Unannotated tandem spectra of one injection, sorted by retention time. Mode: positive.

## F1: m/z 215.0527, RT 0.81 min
72.904 (rel. 5),
84.962 (rel. 6),
102.979 (rel. 7),
113.937 (rel. 29),
131.904 (rel. 10),
131.948 (rel. 11),
149.918 (rel. 4),
151.915 (rel. 4),
156.057 (rel. 5),
184.093 (rel. 58),
185.095 (rel. 15),
204.045 (rel. 5),
212.089 (rel. 100),
213.094 (rel. 10)

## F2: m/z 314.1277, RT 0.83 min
184.092 (rel. 4),
212.090 (rel. 10),
268.083 (rel. 100),
269.087 (rel. 16),
286.095 (rel. 6)

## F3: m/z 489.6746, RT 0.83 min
268.083 (rel. 10),
314.075 (rel. 11),
319.086 (rel. 8),
328.092 (rel. 32),
333.103 (rel. 32),
342.108 (rel. 100),
343.111 (rel. 11),
489.674 (rel. 12)

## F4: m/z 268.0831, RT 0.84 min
184.092 (rel. 74),
185.096 (rel. 9),
212.089 (rel. 56),
213.092 (rel. 8),
268.083 (rel. 100)

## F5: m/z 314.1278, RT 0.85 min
184.092 (rel. 4),
212.090 (rel. 11),
268.083 (rel. 100),
269.087 (rel. 16),
286.095 (rel. 6)

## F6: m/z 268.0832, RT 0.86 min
156.058 (rel. 3),
184.092 (rel. 67),
185.095 (rel. 8),
212.089 (rel. 56),
213.093 (rel. 8),
268.083 (rel. 100)

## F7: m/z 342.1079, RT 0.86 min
212.087 (rel. 6),
268.083 (rel. 100),
269.087 (rel. 15),
286.093 (rel. 5),
314.073 (rel. 6),
328.093 (rel. 8),
342.105 (rel. 6)

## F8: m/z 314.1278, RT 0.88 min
184.092 (rel. 5),
212.089 (rel. 11),
268.083 (rel. 100),
269.086 (rel. 16),
286.095 (rel. 6)

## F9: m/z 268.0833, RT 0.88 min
184.092 (rel. 74),
185.095 (rel. 9),
212.089 (rel. 58),
213.092 (rel. 8),
268.083 (rel. 100)

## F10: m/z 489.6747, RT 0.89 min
268.083 (rel. 9),
314.075 (rel. 12),
319.087 (rel. 7),
328.091 (rel. 29),
333.103 (rel. 28),
342.108 (rel. 100),
343.111 (rel. 11),
489.674 (rel. 10)

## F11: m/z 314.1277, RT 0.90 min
184.092 (rel. 5),
212.089 (rel. 12),
268.083 (rel. 100),
269.086 (rel. 16),
286.095 (rel. 7)

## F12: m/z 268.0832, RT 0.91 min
184.092 (rel. 83),
185.094 (rel. 8),
196.090 (rel. 4),
212.089 (rel. 65),
213.092 (rel. 5),
268.083 (rel. 100)

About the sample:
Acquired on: impact HD
Run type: pooled QC
Data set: Moorena bouillonii extracts
Accession: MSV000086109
